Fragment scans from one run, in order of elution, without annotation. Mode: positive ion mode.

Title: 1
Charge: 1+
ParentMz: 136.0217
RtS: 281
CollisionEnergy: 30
ms2:
  67.208: 28
  69.816: 50
  83.117: 26
  85.626: 30
  89.256: 28
  110.262: 27
  136.022: 100

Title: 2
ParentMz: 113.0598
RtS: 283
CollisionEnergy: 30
ms2:
  51.620: 80
  54.444: 96
  60.259: 89
  64.663: 76
  74.459: 75
  75.348: 100
  99.487: 72

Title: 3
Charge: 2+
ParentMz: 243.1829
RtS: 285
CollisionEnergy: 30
ms2:
  62.061: 15
  81.070: 11
  84.081: 20
  86.097: 12
  102.091: 100
  103.095: 6
  123.117: 30
  194.407: 4
  197.128: 4
  243.184: 41
  293.022: 4
  302.195: 38
  303.201: 4
  424.306: 8

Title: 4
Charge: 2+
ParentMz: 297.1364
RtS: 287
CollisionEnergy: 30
ms2:
  72.081: 24
  73.029: 33
  87.044: 42
  89.060: 56
  103.039: 69
  123.044: 46
  133.086: 22
  165.054: 27
  192.121: 19
  195.011: 100
  222.112: 34
  252.612: 37
  299.061: 15
  310.213: 65

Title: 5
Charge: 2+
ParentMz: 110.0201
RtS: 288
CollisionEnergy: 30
ms2:
  52.272: 83
  59.270: 78
  65.686: 77
  66.303: 94
  69.709: 75
  70.065: 73
  71.890: 78
  82.611: 100
  83.472: 77
  83.849: 82
  84.287: 75
  99.197: 81
  194.420: 89

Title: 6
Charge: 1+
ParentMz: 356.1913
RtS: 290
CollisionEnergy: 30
ms2:
  70.066: 56
  103.004: 17
  103.039: 20
  293.123: 21
  356.190: 100

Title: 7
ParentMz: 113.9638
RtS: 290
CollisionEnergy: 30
ms2:
  58.274: 40
  58.800: 38
  68.393: 88
  68.397: 100
  87.419: 52
  87.756: 45
  97.422: 98
  97.428: 83

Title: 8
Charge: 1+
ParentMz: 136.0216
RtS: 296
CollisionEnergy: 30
ms2:
  54.191: 33
  54.486: 32
  58.562: 32
  61.841: 32
  62.752: 35
  70.800: 37
  71.742: 36
  74.961: 32
  88.224: 31
  100.543: 31
  113.767: 37
  136.021: 100

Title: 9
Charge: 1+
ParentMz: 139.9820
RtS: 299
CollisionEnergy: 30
ms2:
  66.752: 25
  67.703: 28
  70.052: 34
  83.187: 29
  105.377: 33
  116.966: 100
  139.982: 79

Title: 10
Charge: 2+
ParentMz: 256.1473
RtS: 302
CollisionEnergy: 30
ms2:
  68.267: 13
  86.096: 100
  97.424: 7
  110.071: 32
  112.051: 8
  158.006: 19
  176.081: 10
  198.022: 6
  221.104: 15
  249.098: 26
  267.108: 17
  269.160: 8
  380.193: 12
  398.202: 8

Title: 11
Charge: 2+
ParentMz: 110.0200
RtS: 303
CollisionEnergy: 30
ms2:
  88.292: 80
  97.423: 100
  127.354: 76
  130.316: 79
  156.883: 85
  156.895: 88
  174.760: 82
  198.664: 86

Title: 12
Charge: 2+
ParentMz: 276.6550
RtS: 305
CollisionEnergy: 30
ms2:
  77.831: 7
  84.044: 12
  84.081: 30
  86.097: 100
  108.067: 7
  129.102: 48
  132.102: 12
  136.076: 26
  149.060: 9
  186.091: 14
  222.125: 13
  240.135: 13
  385.185: 10
  403.198: 21

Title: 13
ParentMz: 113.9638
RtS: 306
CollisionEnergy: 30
ms2:
  54.018: 90
  54.930: 100
  55.048: 96
  95.111: 95

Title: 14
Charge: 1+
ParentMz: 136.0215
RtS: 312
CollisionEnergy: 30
ms2:
  58.778: 23
  64.247: 27
  107.267: 23
  136.021: 100

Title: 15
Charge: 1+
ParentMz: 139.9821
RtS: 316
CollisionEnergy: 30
ms2:
  56.090: 18
  96.773: 23
  100.226: 21
  116.966: 100
  124.169: 21
  139.982: 55

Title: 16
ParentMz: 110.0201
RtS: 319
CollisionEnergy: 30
ms2:
  94.134: 85
  107.696: 100

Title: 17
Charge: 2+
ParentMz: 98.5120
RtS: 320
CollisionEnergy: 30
ms2:
  52.738: 5
  55.055: 13
  55.935: 6
  57.935: 11
  70.065: 15
  71.050: 9
  72.937: 11
  79.055: 24
  81.070: 100
  87.004: 18
  90.947: 7
  113.964: 13
  115.964: 10
  131.974: 7

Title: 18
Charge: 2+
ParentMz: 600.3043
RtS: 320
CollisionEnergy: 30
ms2:
  84.044: 36
  101.071: 21
  130.050: 96
  147.076: 94
  155.082: 34
  170.045: 47
  173.128: 43
  187.071: 51
  204.098: 100
  212.103: 23
  275.135: 23
  511.288: 25
  591.295: 19
  689.322: 38

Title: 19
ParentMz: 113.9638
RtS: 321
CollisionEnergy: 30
ms2:
  68.226: 100
  90.463: 20
  97.424: 76

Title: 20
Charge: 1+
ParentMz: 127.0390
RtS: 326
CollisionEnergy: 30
ms2:
  73.129: 84
  86.714: 100
  101.437: 99
  117.818: 94

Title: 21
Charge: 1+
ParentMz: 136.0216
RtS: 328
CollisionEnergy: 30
ms2:
  54.666: 44
  68.594: 42
  89.389: 54
  97.424: 66
  136.021: 100

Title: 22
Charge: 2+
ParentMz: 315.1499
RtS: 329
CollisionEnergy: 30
ms2:
  60.045: 100
  70.066: 18
  84.045: 20
  84.081: 43
  86.097: 38
  120.081: 19
  129.102: 43
  130.050: 85
  132.081: 37
  146.060: 36
  147.076: 21
  188.070: 22
  233.091: 20
  270.150: 33

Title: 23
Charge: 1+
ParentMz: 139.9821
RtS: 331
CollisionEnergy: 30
ms2:
  60.382: 24
  62.668: 18
  70.503: 20
  79.190: 19
  116.591: 22
  116.966: 100
  139.982: 51

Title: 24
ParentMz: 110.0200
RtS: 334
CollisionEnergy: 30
ms2:
  53.097: 23
  56.463: 20
  68.395: 100
  97.422: 51
  103.762: 24

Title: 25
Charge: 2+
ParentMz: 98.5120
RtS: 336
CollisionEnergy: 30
ms2:
  55.055: 20
  57.935: 12
  70.066: 10
  70.126: 10
  71.050: 10
  72.937: 16
  79.054: 34
  81.070: 100
  82.523: 7
  87.004: 15
  94.880: 7
  113.964: 21
  116.995: 9
  131.974: 12

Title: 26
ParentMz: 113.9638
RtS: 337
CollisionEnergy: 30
ms2:
  69.097: 44
  69.529: 100
  72.840: 42
  82.424: 52
  97.420: 54
  97.426: 67

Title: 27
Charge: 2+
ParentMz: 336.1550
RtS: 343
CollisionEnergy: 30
ms2:
  56.050: 23
  74.060: 100
  84.044: 17
  84.081: 30
  86.097: 7
  118.065: 7
  120.080: 12
  129.102: 23
  136.075: 11
  139.039: 13
  146.060: 35
  336.154: 10
  425.203: 13
  570.255: 8

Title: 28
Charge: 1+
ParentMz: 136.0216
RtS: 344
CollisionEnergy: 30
ms2:
  50.167: 35
  59.191: 33
  69.669: 39
  69.814: 50
  92.019: 38
  97.425: 48
  126.987: 41
  136.021: 100

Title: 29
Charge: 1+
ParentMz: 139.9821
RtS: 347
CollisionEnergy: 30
ms2:
  60.211: 27
  65.043: 29
  68.555: 35
  68.558: 65
  77.273: 34
  90.468: 27
  97.426: 63
  116.966: 84
  139.982: 100

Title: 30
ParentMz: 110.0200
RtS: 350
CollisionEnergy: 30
ms2:
  52.068: 28
  53.881: 33
  55.882: 29
  68.296: 100
  84.233: 31
  97.423: 88

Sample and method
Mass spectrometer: Thermo Scientific Q Exactive Plus
Accession: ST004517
